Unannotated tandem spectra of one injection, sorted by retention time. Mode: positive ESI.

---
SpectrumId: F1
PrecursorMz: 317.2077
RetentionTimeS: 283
mzs: [142.1252, 271.0608, 72.0814, 104.9933, 131.0725, 70.0636]
intensities: [999, 592, 559, 245, 137, 100]

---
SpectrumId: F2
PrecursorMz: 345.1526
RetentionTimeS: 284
mzs: [158.0942, 168.0803, 143.0742, 196.0731, 227.0825, 184.0715, 185.1111, 169.0736, 144.0831, 302.1061]
intensities: [999, 607, 487, 291, 253, 163, 130, 125, 115, 111]

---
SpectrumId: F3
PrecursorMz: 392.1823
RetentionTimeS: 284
mzs: [120.0815, 149.0220, 277.1205, 271.0547, 249.1278, 186.0904, 150.0272, 116.0694, 84.0424, 199.0493]
intensities: [999, 726, 564, 382, 338, 329, 197, 163, 155, 101]

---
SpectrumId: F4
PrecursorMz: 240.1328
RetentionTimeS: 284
mzs: [240.1353, 148.0599, 181.0208, 191.0006, 84.9582, 180.1030, 166.0876, 134.8929, 148.0463, 222.1102]
intensities: [999, 598, 413, 255, 170, 165, 158, 143, 112, 92]

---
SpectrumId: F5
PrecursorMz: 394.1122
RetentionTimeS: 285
mzs: [244.2083, 236.0702, 192.0348, 86.0989, 244.2201, 156.1037, 120.0099, 114.0998, 259.0497, 72.0814]
intensities: [999, 658, 362, 221, 204, 178, 156, 152, 115, 101]

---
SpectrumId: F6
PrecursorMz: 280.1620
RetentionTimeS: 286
mzs: [150.0266, 149.0247, 122.0325, 202.0560, 121.0299, 176.0914, 220.0945, 201.0478, 93.0316, 66.0446]
intensities: [999, 979, 151, 136, 113, 91, 81, 77, 66, 55]

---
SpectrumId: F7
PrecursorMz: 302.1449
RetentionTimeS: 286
mzs: [72.0820, 171.1464, 55.0577, 199.1459, 171.1558, 57.0606, 81.0310]
intensities: [999, 471, 280, 193, 90, 78, 31]

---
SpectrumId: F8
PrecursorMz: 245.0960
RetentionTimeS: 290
mzs: [133.0309, 245.0941, 113.0726, 87.0282, 61.0141, 85.0294, 131.0008, 95.0629, 134.8943, 154.0675]
intensities: [999, 528, 384, 349, 212, 144, 99, 80, 68, 61]

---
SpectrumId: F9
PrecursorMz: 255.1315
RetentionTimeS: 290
mzs: [237.1515, 149.0682, 134.0934, 184.0809, 133.0452, 132.0841, 56.9626]
intensities: [999, 951, 826, 704, 299, 149, 98]

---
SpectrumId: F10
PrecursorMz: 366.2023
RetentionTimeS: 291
mzs: [157.1322, 86.0978, 185.1278, 136.0760, 165.0532, 348.1875, 182.0838, 186.0939, 348.1454, 147.0401]
intensities: [999, 720, 462, 278, 158, 135, 127, 59, 54, 53]

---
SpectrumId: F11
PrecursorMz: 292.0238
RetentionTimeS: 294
mzs: [173.9954, 145.9757, 216.0121, 171.9812, 115.9515, 143.0741, 55.9371, 144.0728, 158.1015, 116.9627]
intensities: [999, 477, 446, 338, 294, 290, 284, 219, 191, 164]

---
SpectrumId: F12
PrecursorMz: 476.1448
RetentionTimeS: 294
mzs: [173.9963, 231.9989, 217.9953, 292.0226, 257.0477, 199.9760, 217.9850, 184.9571, 270.0648, 131.9504]
intensities: [999, 628, 380, 286, 248, 219, 171, 140, 127, 118]

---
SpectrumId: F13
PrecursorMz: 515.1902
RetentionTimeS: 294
mzs: [331.0702, 185.0125, 277.0669, 340.9860, 369.0189, 203.0158, 278.9485, 235.0007, 212.9347, 369.1270]
intensities: [999, 951, 221, 200, 161, 105, 66, 60, 57, 57]

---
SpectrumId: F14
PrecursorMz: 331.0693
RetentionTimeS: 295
mzs: [185.0104, 110.9759, 138.9694, 185.1283, 84.9968, 96.9977, 156.9766, 141.0235, 331.0730, 82.9828]
intensities: [999, 182, 171, 157, 128, 94, 74, 67, 63, 44]

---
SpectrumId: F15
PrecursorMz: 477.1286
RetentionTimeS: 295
mzs: [185.0108, 331.0689, 138.9706, 110.9779, 331.1440, 175.0013, 173.9909, 239.0562, 96.9956, 331.0939]
intensities: [999, 903, 94, 92, 79, 77, 77, 67, 64, 53]

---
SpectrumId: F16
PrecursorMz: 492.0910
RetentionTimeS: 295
mzs: [173.9958, 246.0218, 346.0319, 172.9818, 246.0063, 349.1748, 228.0063, 116.9582, 145.9617, 55.9394]
intensities: [999, 762, 742, 342, 299, 195, 157, 150, 84, 26]

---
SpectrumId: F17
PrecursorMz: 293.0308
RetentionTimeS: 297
mzs: [146.9707, 72.9365, 91.0575, 70.9588, 193.0109, 159.0087, 105.0706, 116.9627, 100.9648, 91.0508]
intensities: [999, 586, 339, 278, 229, 208, 169, 119, 110, 105]

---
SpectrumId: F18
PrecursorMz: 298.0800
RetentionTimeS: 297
mzs: [249.9862, 282.0545, 266.0244, 254.1223, 238.1220, 192.0008, 190.9995, 180.0062, 160.0452, 282.0441]
intensities: [999, 918, 863, 245, 211, 189, 189, 183, 173, 172]

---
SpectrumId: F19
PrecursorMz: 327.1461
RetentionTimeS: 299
mzs: [158.0952, 143.0750, 167.0690, 168.0816, 98.9852, 170.0983, 284.0979, 142.0616, 152.0614, 196.0745]
intensities: [999, 484, 295, 283, 192, 155, 151, 142, 141, 111]

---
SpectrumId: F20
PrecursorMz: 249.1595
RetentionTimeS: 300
mzs: [189.1356, 163.1217, 131.0070, 187.1196, 156.8980, 77.0396, 133.0770, 82.9798, 56.9684, 173.1068]
intensities: [999, 795, 594, 426, 390, 364, 359, 284, 157, 137]

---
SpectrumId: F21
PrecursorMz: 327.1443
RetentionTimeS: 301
mzs: [158.0961, 143.0720, 327.1451, 98.9862, 152.0619, 196.0785, 170.0997, 168.0800, 167.0693, 153.0667]
intensities: [999, 649, 551, 402, 254, 242, 236, 182, 149, 112]

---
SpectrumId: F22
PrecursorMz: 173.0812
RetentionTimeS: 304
mzs: [76.0232, 90.9014, 173.0833, 55.9391, 65.9609, 67.0519, 79.0550, 70.0677, 56.9402]
intensities: [999, 891, 833, 451, 245, 198, 161, 101, 46]

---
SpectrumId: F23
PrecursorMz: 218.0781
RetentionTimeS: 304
mzs: [200.1267, 130.9985, 84.0821, 70.0665, 56.9652, 100.9329, 55.9378, 57.0372, 156.1054]
intensities: [999, 440, 426, 232, 117, 67, 66, 50, 28]

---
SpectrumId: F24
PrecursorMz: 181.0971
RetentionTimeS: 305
mzs: [181.0956, 125.0690, 70.0694, 84.0461, 153.1064, 153.0932, 70.0631, 53.9420, 136.0745, 56.0518]
intensities: [999, 810, 421, 305, 200, 125, 109, 74, 71, 60]

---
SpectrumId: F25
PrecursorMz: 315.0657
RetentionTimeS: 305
mzs: [297.0537, 212.0520, 214.0553, 121.9876, 204.9910, 269.0716, 269.0513, 140.0015, 225.1304, 214.0222]
intensities: [999, 261, 243, 233, 165, 105, 63, 61, 58, 56]

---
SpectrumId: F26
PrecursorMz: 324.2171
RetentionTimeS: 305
mzs: [149.0222, 145.0779, 173.0528, 279.0943, 65.0363]
intensities: [999, 165, 135, 115, 28]

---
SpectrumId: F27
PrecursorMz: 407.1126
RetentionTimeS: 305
mzs: [297.0494, 389.0974, 315.0636, 214.0526, 269.0623, 121.9912, 205.9956, 297.0827, 241.0554, 242.0523]
intensities: [999, 257, 150, 101, 58, 49, 30, 24, 22, 16]

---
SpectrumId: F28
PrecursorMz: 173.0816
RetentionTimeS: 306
mzs: [90.9043, 131.9280, 55.9355, 88.0270, 76.0207, 67.0573, 88.0184, 72.9361, 90.9775, 85.9474]
intensities: [999, 307, 157, 108, 100, 94, 72, 49, 36, 35]

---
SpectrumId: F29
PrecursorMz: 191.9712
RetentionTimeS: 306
mzs: [105.0725, 77.0417, 72.9390, 55.9379, 71.9368, 100.9308, 115.9546, 79.0602, 114.9475, 149.0244]
intensities: [999, 809, 723, 615, 496, 490, 394, 347, 287, 238]

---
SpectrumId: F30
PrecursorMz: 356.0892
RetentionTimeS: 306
mzs: [297.0577, 214.0533, 315.0669, 297.0792, 121.9900, 212.0995, 206.1263, 338.1736, 310.0597, 164.9890]
intensities: [999, 395, 279, 127, 60, 57, 56, 54, 52, 50]

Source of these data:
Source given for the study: vinegar
MS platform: Agilent 5977B,  TripleTOF5600
Run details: material: commercial vinegar
Title: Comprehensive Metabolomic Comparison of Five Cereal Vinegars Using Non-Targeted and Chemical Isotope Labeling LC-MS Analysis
